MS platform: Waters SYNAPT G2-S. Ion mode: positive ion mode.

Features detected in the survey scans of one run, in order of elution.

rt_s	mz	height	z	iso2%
341	303.070	1.7e3	-	-
341	149.021	1.6e3	-	-
341	309.095	1.4e3	-	-
341	255.133	1.3e3	1	-
341	157.061	1.1e3	-	-
341	341.027	8.7e2	-	-
341	315.104	8.1e2	-	-
341	261.123	6.2e2	-	-
341	331.076	5.7e2	-	-
341	186.087	5.2e2	-	-
341	125.025	4.1e2	-	-
342	143.030	9.5e2	-	-
342	111.055	7.6e2	-	-
342	216.032	5.8e2	-	-
342	262.039	5.6e2	-	-
343	141.066	1.2e3	-	-
344	187.045	8.1e2	-	-
344	333.140	7.1e2	1	-
344	373.273	6.6e2	-	-
345	355.262	1.4e3	1	-
345	132.102	1.3e3	-	-
345	146.117	8.4e2	-	-
345	229.130	6.3e2	-	-
345	166.098	5.9e2	-	-
345	209.128	5.6e2	-	-
346	240.123	1.1e3	-	-
346	254.110	6.7e2	-	-
346	100.075	4.9e2	-	-
346	253.128	4.5e2	-	-
346	234.108	4.3e2	-	-
347	705.379	1.3e3	1	-
347	290.123	7.3e2	-	-
347	146.081	5.5e2	-	-
347	759.231	5.0e2	-	-
348	221.128	9.5e2	1	-
348	134.097	3.9e2	-	-
348	187.107	3.7e2	-	-
349	239.139	6.6e2	-	-
349	279.093	5.3e2	-	-
350	233.051	1.3e3	-	-
350	279.169	9.2e2	-	-
350	249.025	6.9e2	-	-
350	145.086	4.2e2	-	-
350	194.042	3.9e2	-	-
351	130.050	1.8e3	-	-
352	152.082	1.0e3	-	-
352	224.092	6.6e2	-	-
352	834.236	6.4e2	-	-
352	459.478	5.0e2	-	-
352	388.392	4.2e2	-	-
352	203.019	4.0e2	-	-
352	195.112	3.8e2	-	-
353	110.071	1.4e3	-	-
353	156.076	8.2e2	-	-
353	180.076	5.5e2	-	-
353	220.068	4.1e2	-	-
353	298.091	3.8e2	-	-
354	271.060	1.6e3	1	-
354	240.053	3.8e2	-	-
355	181.037	5.6e2	-	-
357	447.091	1.1e3	1	-
357	325.088	8.2e2	-	-
357	346.054	6.6e2	-	-
357	269.123	4.5e2	-	-
358	152.057	1.4e3	-	-
358	280.165	8.3e2	1	-
358	252.159	6.7e2	-	-
358	153.041	6.6e2	-	-
358	282.180	5.9e2	-	-
358	185.092	4.2e2	-	-
358	104.070	4.1e2	-	-
359	290.149	7.5e2	-	-
359	413.123	7.4e2	-	-
359	127.050	5.9e2	-	-
359	238.074	5.7e2	-	-
359	196.096	5.5e2	-	-
359	487.504	5.1e2	-	-
359	251.136	4.2e2	-	-
359	779.146	4.0e2	-	-
359	324.192	3.7e2	-	-
360	759.219	1.4e3	-	-
360	283.139	1.1e3	-	-
360	224.111	8.3e2	-	-
360	360.067	7.6e2	-	-
360	211.107	4.5e2	-	-
360	242.113	3.9e2	-	-
360	168.065	3.9e2	-	-
360	351.067	3.8e2	-	-
360	192.068	3.7e2	-	-
360	200.104	3.7e2	-	-
361	285.155	1.9e3	-	-
361	376.042	7.8e2	-	-
362	240.095	9.7e2	-	-
362	184.036	5.4e2	-	-
362	256.068	5.1e2	-	-
363	155.081	1.1e3	-	-
363	833.238	8.5e2	-	-
363	761.218	5.3e2	-	-
363	197.054	3.8e2	-	-
364	515.537	6.7e2	-	-
364	281.099	5.7e2	-	-
365	319.135	1.5e3	-	-
365	190.119	1.2e3	1	-
365	189.087	7.2e2	-	-
365	307.100	3.7e2	-	-
366	293.122	1.6e3	-	-
366	309.095	1.1e3	1	-
366	229.129	6.6e2	-	-
367	275.160	1.7e3	1	-
367	113.023	1.2e3	-	-
367	253.128	5.5e2	-	-
367	166.097	5.1e2	-	-
367	125.021	4.4e2	-	-
369	283.141	1.2e3	1	-
369	334.176	9.8e2	1	-
370	261.123	1.3e3	1	-
370	382.109	4.8e2	-	-
370	170.033	4.6e2	-	-
373	193.103	5.0e2	-	-
373	158.118	4.8e2	-	-
374	255.134	1.6e3	1	-
374	265.154	1.3e3	-	-
374	210.113	1.2e3	-	-
374	319.125	1.1e3	1	-
374	251.139	1.0e3	-	-
374	194.117	9.0e2	-	-
374	335.099	8.9e2	-	-
374	164.070	6.4e2	-	-
374	154.134	4.9e2	-	-
374	167.069	4.4e2	-	-
374	241.127	3.7e2	-	-
375	224.091	6.2e2	-	-
375	239.139	5.2e2	-	-
375	343.062	4.2e2	-	-
375	257.003	4.1e2	-	-
375	202.071	4.0e2	-	-
375	241.130	4.0e2	-	-
376	253.154	1.8e3	-	-
376	279.133	7.5e2	1	-
376	335.096	6.4e2	-	-
377	325.087	7.7e2	-	-
377	261.045	6.8e2	-	-
377	269.124	6.6e2	-	-
377	198.124	5.6e2	-	-
377	252.053	4.0e2	-	-
378	592.296	1.5e3	1	11
378	326.089	5.2e2	-	-
379	298.091	7.3e2	-	-
379	263.146	6.8e2	-	-
381	196.057	8.2e2	1	-
381	114.066	7.5e2	-	-
381	346.053	5.9e2	-	-
381	133.073	3.8e2	-	-
382	152.056	1.8e3	-	-
382	203.139	8.0e2	-	-
382	136.048	5.1e2	-	-
382	257.081	4.9e2	-	-
382	550.622	4.1e2	-	-
383	132.102	5.4e2	-	-
383	100.075	5.2e2	-	-
383	261.043	4.3e2	-	-
383	118.086	4.0e2	-	-
384	310.175	8.1e2	1	-
384	264.158	7.9e2	-	-
384	152.070	7.8e2	-	-
384	244.128	6.7e2	-	-
384	168.065	5.6e2	-	-
386	266.150	1.1e3	-	-
386	168.051	9.3e2	-	-
386	346.222	7.2e2	1	-
386	281.098	5.6e2	-	-
386	316.211	4.9e2	-	-
386	320.161	3.7e2	-	-
387	266.158	7.5e2	-	-
387	268.301	7.2e2	1	-
387	192.123	6.7e2	-	-
387	238.144	6.3e2	-	-
387	761.220	4.5e2	-	-
387	212.091	4.5e2	-	-
389	319.134	1.8e3	-	-
389	335.108	1.6e3	-	-
389	242.156	1.0e3	1	-
389	189.086	8.2e2	-	-
389	367.143	7.5e2	-	-
389	323.159	7.3e2	-	-
389	317.079	7.2e2	1	-
389	130.086	5.9e2	-	-
389	612.181	5.0e2	-	-
389	147.088	3.9e2	-	-
390	265.153	8.6e2	-	-
390	243.145	6.9e2	-	-
390	242.159	6.4e2	-	-
390	550.626	4.8e2	-	-
390	281.111	4.6e2	-	-
390	273.182	3.9e2	-	-
390	208.097	3.8e2	-	-
391	383.076	9.8e2	-	-
391	180.102	9.6e2	-	-
391	283.139	7.8e2	-	-
391	159.113	3.7e2	-	-
